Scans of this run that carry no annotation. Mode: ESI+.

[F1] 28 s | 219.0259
129.1234;10000

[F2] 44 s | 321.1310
103.0396;9707
114.9408;9248
143.9500;9653
148.0374;10000
148.1229;8613
214.9599;7778
225.1037;9141
229.9526;9639
269.0297;7007
321.1320;8823

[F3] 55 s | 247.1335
105.0693;2668
131.0859;2332
143.0859;3994
145.1008;6445
156.0927;2820
159.1155;3438
173.0953;5205
183.1166;10000
187.1120;6704
229.1213;2966

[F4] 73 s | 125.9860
40.9693;10000
40.9921;643
41.0098;303
41.0386;246
41.0598;414

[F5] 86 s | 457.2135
95.0489;1372
109.0644;2125
127.0388;1016
133.1003;733
135.0797;809
153.0904;773
173.1313;896
191.1425;10000
209.1534;8739
439.1961;948

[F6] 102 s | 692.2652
195.0654;68
275.1617;54
288.2876;66
450.1973;61
574.2363;1028
575.2267;110
660.2709;304
661.1463;55
661.7693;52
692.2641;10000

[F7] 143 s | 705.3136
504.2107;213
552.2325;543
553.2402;614
554.2495;4448
555.2496;265
641.2604;3406
642.2649;363
673.2847;1561
687.2809;127
705.3124;10000

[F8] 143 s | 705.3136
460.1880;1759
488.1806;5156
504.2116;10000
505.2195;1267
538.2173;7402
552.2339;1637
553.2411;2496
554.2490;3721
623.2504;1742
641.2618;2651

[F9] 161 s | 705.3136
245.1167;323
504.2126;948
554.2495;5425
555.2551;342
581.9608;329
640.2913;274
641.2620;2360
642.2624;473
673.2885;839
705.3130;10000

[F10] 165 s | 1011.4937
111.0415;1478
179.0829;1278
249.0888;1660
267.0990;983
267.1353;816
327.1566;9365
355.1519;2218
415.1729;865
517.2410;10000
518.2449;424

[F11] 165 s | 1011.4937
83.0099;3518
111.0049;984
111.0412;9814
157.1008;3047
179.0828;8042
249.0886;10000
267.0991;1467
267.1348;1010
327.1564;6475
355.1513;1166

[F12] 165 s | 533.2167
127.0149;909
157.1004;2654
195.0773;1385
265.0629;3035
283.0713;1752
283.1083;1857
343.1310;10000
371.1321;1030
431.1465;592
533.2149;8384

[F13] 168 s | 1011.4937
111.0413;257
179.0833;212
249.0872;269
267.1344;153
327.1571;1532
355.1515;444
415.1716;293
517.2414;10000
518.2446;471
1011.4905;2292

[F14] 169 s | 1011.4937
83.0100;3630
111.0041;548
111.0413;6543
157.1003;3486
179.0834;8379
249.0884;10000
267.0975;945
267.1348;1721
327.1564;5952
355.1516;1327

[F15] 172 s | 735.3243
551.2255;561
552.2341;2128
583.2562;533
584.2585;904
612.2571;698
639.2431;2932
671.2695;10000
672.2724;695
703.2974;3350
735.3215;2827

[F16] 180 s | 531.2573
83.0098;1860
111.0049;980
125.0572;10000
157.1011;4214
179.0826;3477
249.0885;7363
267.0990;1076
281.1498;687
341.1733;972
369.1676;1041

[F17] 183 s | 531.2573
83.0099;3423
111.0046;2039
125.0575;10000
157.1010;6523
179.0830;4082
249.0880;9482
267.0988;1345
281.1501;1255
341.1720;903
369.1679;1123

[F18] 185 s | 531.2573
83.0092;2915
111.0049;1338
125.0565;7939
157.1000;6353
179.0824;4365
239.1030;1355
249.0881;10000
250.0883;893
281.1494;731
341.1714;1418

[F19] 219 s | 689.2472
483.1670;2257
543.2225;9082
571.2190;5752
574.2399;1942
587.2137;1863
601.2292;5996
602.2363;10000
615.2089;4119
629.2229;7036
630.2274;4167

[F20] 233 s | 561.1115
183.0634;4929
203.9960;2948
279.2874;2432
281.1193;2520
309.0780;5426
423.2483;2637
515.3124;10000
543.0928;5738
548.2742;2265
561.1118;3290

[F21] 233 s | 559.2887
83.0102;581
111.0415;2896
179.0828;2004
249.0884;3711
267.0985;523
284.0514;511
327.1560;10000
328.1603;515
355.1509;897
559.2898;1525

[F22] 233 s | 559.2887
83.0099;5771
111.0055;1541
111.0410;10000
157.1006;4541
179.0830;5244
249.0881;9058
327.1548;2698
355.1492;1724
357.0721;1520
358.0675;1232

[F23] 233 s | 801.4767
95.0851;284
219.0851;223
229.1553;206
297.1578;251
333.2051;667
491.2607;1710
523.2493;227
551.2798;1106
552.2872;250
801.4750;10000

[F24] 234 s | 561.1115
67.0523;5122
73.0444;4939
114.1000;2266
122.0708;10000
133.0646;9286
158.1029;7815
241.1042;5409
249.0880;4211
267.0187;7547
561.1097;6640

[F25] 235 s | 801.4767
171.1018;149
307.2263;204
333.2029;897
453.2103;145
491.2611;2595
523.2476;153
551.2819;702
703.4024;152
743.4282;160
801.4760;10000

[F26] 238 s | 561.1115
245.7581;64
361.0515;123
439.1564;75
445.2919;79
488.2832;285
508.1123;106
529.2665;75
557.7503;96
559.3251;111
561.1108;10000

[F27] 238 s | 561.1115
139.0726;3153
162.1344;7620
237.0574;7042
334.1854;10000
334.2509;639
353.2104;1786
353.2423;927
403.2423;6136
457.2778;1836
561.1108;2761

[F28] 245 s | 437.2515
59.0478;10000
59.0892;437
79.0521;2184
89.0579;7070
89.0970;378
123.0088;768
144.0659;5840
150.9475;2527
164.0210;5659
164.0635;342

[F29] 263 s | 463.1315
149.0445;2783
167.0549;482
207.0318;740
223.0634;10000
281.0514;7646
297.0822;7334
298.0827;614
355.0701;4185
371.1007;4282
429.0870;654

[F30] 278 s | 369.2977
79.0520;3425
86.0956;10000
126.8556;412
175.1479;4690
175.1672;1636
175.2045;331
188.1123;1283
327.1938;1771
369.2960;4556

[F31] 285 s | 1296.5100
659.2473;10000
659.3790;259
659.5189;133
659.6658;133
660.2498;8237
660.3391;346
660.3752;235
660.6962;144
661.2507;294
1296.5051;3535

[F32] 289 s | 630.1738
223.0622;2443
225.0419;1411
281.0514;1610
297.0820;4475
355.0689;10000
371.0995;6924
429.0874;3162
447.0984;1958
595.1386;1460
630.1724;1519

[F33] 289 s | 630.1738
73.0465;446
223.0638;2942
225.0437;549
281.0505;2715
297.0821;1346
341.0180;614
355.0693;10000
356.0747;460
371.1000;3979
429.0888;2766

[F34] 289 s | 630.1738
73.0462;9268
73.0716;977
149.0446;1009
207.0305;3782
208.0316;884
223.0638;2754
266.9983;10000
281.0495;4556
341.0168;2820
355.0692;7100

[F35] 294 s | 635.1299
164.1147;1740
209.0362;1332
257.1627;1317
281.1328;1666
447.2131;1835
489.1907;1892
515.2081;3054
516.2148;2271
575.2258;3767
635.1293;10000

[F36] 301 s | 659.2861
335.6519;4792
459.2719;2627
521.2151;2912
563.2239;2617
595.2571;8195
598.2363;1908
614.2685;1884
627.2783;10000
628.2813;3180
641.3755;1597

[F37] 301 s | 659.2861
46.0652;1904
221.0846;1102
379.1081;2195
520.2360;2228
563.2287;5557
595.2531;10000
596.2540;2135
626.2111;2030
627.2801;9805
659.2812;8950

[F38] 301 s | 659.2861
59.0499;9268
83.0487;9517
226.1435;10000
249.1363;7915
255.0620;8682
369.1161;7681
506.2397;8081
507.2320;8721
508.2386;7222
535.2372;7202

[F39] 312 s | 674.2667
57.0323;5015
225.0908;3584
289.1244;4839
523.1705;4407
542.1910;9082
557.2086;10000
584.2396;3489
642.2325;3599
643.2475;9062
674.2653;8970

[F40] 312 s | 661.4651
67.0524;714
123.1173;723
351.2133;1444
407.2395;1212
497.1850;690
498.2033;673
539.1721;698
585.2344;704
611.2217;695
661.4639;10000

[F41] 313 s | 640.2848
421.2348;363
466.2320;1343
480.2510;508
481.2544;667
504.2484;1058
522.2573;897
538.2551;366
565.2446;1224
566.2493;10000
640.2859;375

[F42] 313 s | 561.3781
97.0626;181
203.0362;253
274.8751;86
281.9551;71
301.1636;104
323.2273;78
361.1621;117
515.3696;135
558.7564;113
561.3793;10000

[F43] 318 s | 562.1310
133.0982;6211
133.1195;771
133.1355;384
211.0296;3975
211.0552;691
224.9362;639
273.3013;512
293.9056;814
560.2570;784
562.1264;10000

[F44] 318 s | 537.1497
73.0462;1736
207.0321;764
223.0630;3115
266.9991;2429
281.0508;1635
341.0159;274
355.0700;10000
355.1624;368
356.0701;575
371.1001;1418

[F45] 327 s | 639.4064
507.2749;995
535.2704;4595
552.2730;8121
553.2752;1025
561.2495;1066
579.2601;3911
580.2670;1631
595.2911;2988
621.2707;10000
622.2751;1583

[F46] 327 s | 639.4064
421.2381;3142
465.2283;4844
503.2440;4958
507.2748;4150
508.2817;2761
535.2706;7437
537.2495;2759
552.2731;10000
561.2492;2883
579.2596;4570

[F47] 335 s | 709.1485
43.0534;102
79.0548;80
225.0601;107
354.2095;76
449.0925;120
596.4734;96
646.2420;64
676.2466;89
691.4211;99
709.1502;10000

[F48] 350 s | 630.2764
94.9244;365
224.2102;2074
229.1417;1576
325.2327;1368
354.9406;103
355.0708;784
475.1024;689
585.2120;1598
612.3745;662
630.2754;10000

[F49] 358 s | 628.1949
223.0636;3367
266.9991;752
281.0514;1622
297.0824;1281
341.0183;1450
355.0707;10000
356.0714;520
371.1017;6807
429.0892;2391
445.1205;1001

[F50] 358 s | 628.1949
45.0148;525
73.0465;10000
147.0648;1256
149.0445;697
207.0319;4255
223.0632;2507
266.9996;8882
281.0514;5732
341.0181;2388
355.0702;3137

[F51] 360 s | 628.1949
223.0638;3257
266.9995;935
281.0514;1843
297.0821;1344
341.0191;1415
355.0713;10000
356.0709;500
371.1018;7627
429.0898;2040
445.1213;1527

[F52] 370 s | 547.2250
223.0636;7026
233.1386;1974
267.0314;763
297.0829;742
307.1570;10000
355.0712;1180
371.1008;4958
381.1761;4771
455.1955;981
456.1946;800

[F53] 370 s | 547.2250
193.0154;1790
223.0632;10000
233.1378;1499
253.0215;3035
267.0326;1783
281.0496;2378
307.1586;9238
309.0811;2334
355.0692;4744
381.1789;1058

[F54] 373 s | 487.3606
71.0860;1350
186.2240;404
305.1552;1284
484.4044;126
487.3604;10000

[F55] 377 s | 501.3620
111.0417;8583
139.0351;3017
148.0118;10000
186.2199;6314
235.0512;1563
305.1488;7561
329.1904;1152
399.2343;2805
399.6855;1283
498.7746;1623

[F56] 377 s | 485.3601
148.0536;1133
186.2199;6851
187.1494;1761
187.2202;383
436.6705;782
483.7968;760
485.3662;10000

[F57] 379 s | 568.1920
223.0630;1102
237.0810;949
281.0512;2502
297.0824;1152
355.0708;1063
371.1006;10000
372.1010;662
503.1071;2191
519.1372;4446
520.1415;565

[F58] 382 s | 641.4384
57.0331;1654
83.0840;2400
311.2572;1348
331.1866;7271
363.2505;1456
387.2133;2128
423.2505;1168
431.2011;1549
581.2809;1509
641.4417;10000

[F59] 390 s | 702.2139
73.0463;10000
147.0640;1103
149.0454;1057
207.0326;3467
223.0644;4331
266.9992;7686
281.0512;8550
341.0180;7603
355.0698;7803
356.0701;793

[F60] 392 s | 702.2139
73.0467;707
223.0633;2256
281.0521;1659
297.0823;2512
341.0186;2622
355.0703;9727
371.1011;10000
429.0898;6475
430.0917;660
445.1209;3193

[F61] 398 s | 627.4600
325.1953;3425
367.2625;4199
373.2315;6436
403.2167;1769
413.3551;443
435.7101;1558
560.0384;1289
623.8363;859
627.4572;10000

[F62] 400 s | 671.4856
242.1046;396
386.2990;408
503.3661;339
514.4329;407
519.3681;335
542.3930;656
559.3953;430
583.3644;345
653.4689;1383
671.4863;10000

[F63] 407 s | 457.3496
395.3170;115
457.3496;10000

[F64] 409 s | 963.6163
533.4150;299
541.3448;673
635.2531;253
667.3925;130
685.3929;279
713.4209;1227
751.4731;380
793.1397;118
844.5502;131
963.6143;10000

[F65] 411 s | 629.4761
133.0998;2175
226.8427;378
257.2441;1604
299.1945;6464
299.2907;334
317.9336;3710
505.0945;2239
539.5069;253
561.2323;689
629.4704;10000

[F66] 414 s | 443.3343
180.1115;2383
443.3327;10000

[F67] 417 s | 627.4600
147.1164;1116
193.0823;711
275.2007;2218
315.1893;2184
317.2090;2881
317.2291;776
349.1643;4846
349.2135;982
569.9274;829
627.4611;10000

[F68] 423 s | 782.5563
60.0440;5894
60.0844;246
101.0709;439
102.0911;10000
413.8302;246
519.1376;478
529.3890;729
547.3885;756
750.5025;225
782.5544;7979

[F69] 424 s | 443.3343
181.8594;4640
204.9750;532
261.1293;10000

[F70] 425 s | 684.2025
73.0463;10000
147.0650;6147
207.0331;2571
221.0844;3076
266.9994;2854
281.0513;2444
324.9873;1599
341.0188;8457
355.0721;3926
400.9815;1112

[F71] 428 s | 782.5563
60.0439;4404
60.0737;195
101.0714;376
101.1100;497
102.0912;10000
103.0928;630
677.5260;540
681.4706;504
777.6673;181
782.5538;7925

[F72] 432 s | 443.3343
221.0406;370
443.3329;10000

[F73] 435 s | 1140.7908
46.9483;129
60.0444;3103
60.0837;177
102.0910;3994
103.0921;217
137.9047;303
292.1599;169
1034.0713;169
1134.2167;163
1140.7882;10000

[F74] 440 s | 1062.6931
292.9580;1466
644.1891;1578
870.5416;637
894.5807;785
953.5905;688
975.6244;1160
976.6155;662
1016.6356;1180
1044.6766;2102
1062.6863;10000

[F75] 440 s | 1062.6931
140.0372;1483
808.5412;1801
810.9730;1903
866.5479;1182
935.5897;2395
936.5864;10000
937.5905;1920
976.6171;2317
1016.6578;4133
1062.6858;6465

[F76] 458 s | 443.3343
261.1251;1057
443.3329;10000

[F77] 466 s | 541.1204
89.0595;660
89.0809;69
133.0849;1124
158.9578;206
247.1288;302
420.0382;665
420.1134;59
473.3391;410
537.7233;173
541.1210;10000

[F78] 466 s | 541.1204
46.0629;4043
57.0693;4985
73.0465;1542
270.0104;3005
284.0485;1382
297.7984;2649
355.2206;2043
355.2400;1376
374.9318;946
541.1177;10000

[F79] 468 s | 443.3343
443.3026;2832
443.3343;10000
443.4119;408
443.4410;987

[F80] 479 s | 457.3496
261.1299;1103
445.1089;132
457.3540;10000

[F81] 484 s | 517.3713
130.1586;727
157.0984;1011
186.2221;1022
189.0976;105
379.3159;180
515.1816;362
517.3693;10000

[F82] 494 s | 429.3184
43.0539;10000
57.0692;6758
67.0524;1340
152.8258;800
429.3231;7153

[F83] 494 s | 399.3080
214.8169;1183
215.0861;10000
215.1109;1191
215.1615;728
262.2360;7607
262.2527;1274
287.9932;4429
302.9495;3286
399.3054;2642

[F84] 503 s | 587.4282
43.0527;8403
81.0682;10000
81.0958;304
81.1155;453
228.1194;1492
331.1915;2268
440.3274;1396
587.4301;5967

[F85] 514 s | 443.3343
342.6718;757
343.1779;8530
343.2350;587
343.2606;479
440.7873;2362
443.3378;10000

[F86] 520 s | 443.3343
155.0659;1137
155.1017;88
155.1284;97
443.3408;10000

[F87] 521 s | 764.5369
60.0442;3357
60.0825;122
101.0707;864
102.0914;10000
764.5372;4194

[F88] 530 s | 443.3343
262.1310;4612
443.3294;10000

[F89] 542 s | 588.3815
57.0676;140
60.0439;10000
60.0815;278
101.0703;268
102.0910;2067
319.1073;145
341.2650;217
375.1685;298
377.2404;154
498.3843;138

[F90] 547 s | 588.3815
60.0442;10000
60.0829;353
60.0927;219
101.0704;260
102.0910;7046
102.1375;208
103.0956;547
588.3876;196

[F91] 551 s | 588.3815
60.0439;5645
60.0730;220
60.0832;176
60.0924;116
101.0704;110
102.0911;10000
547.0916;133
588.3835;422

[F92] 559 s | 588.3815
59.0602;394
60.0445;4861
60.0737;295
101.1249;298
102.0914;10000
102.1295;426
102.9032;135
487.8073;105
588.3812;2111

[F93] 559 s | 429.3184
261.1295;3074
429.3164;10000

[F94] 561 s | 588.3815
60.0439;4097
60.0809;139
102.0909;10000
102.1306;449
431.2152;396
484.6630;177
487.2995;231
588.3802;1711

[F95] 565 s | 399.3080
156.5563;3594
156.5710;539
396.0815;2091
399.3117;10000

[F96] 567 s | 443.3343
125.1434;215
443.3334;10000

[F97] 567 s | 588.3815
59.9375;114
60.0441;10000
60.0800;311
60.9445;114
77.9684;180
102.0913;9561
102.1357;334
103.0925;238
485.8894;172

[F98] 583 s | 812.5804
60.0441;4409
60.0829;200
102.0913;10000
102.1405;412
103.0940;115
599.5021;208
812.5805;2358

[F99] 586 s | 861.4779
210.9658;158
323.1946;182
327.0070;167
329.0241;447
535.2897;162
583.2516;1823
605.2369;1183
606.2419;144
635.4557;147
861.4773;10000

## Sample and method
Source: Thapsia garganica
Preparation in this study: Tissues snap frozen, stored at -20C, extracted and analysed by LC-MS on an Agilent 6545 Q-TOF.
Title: Thapsia Chemical Defense
MassIVE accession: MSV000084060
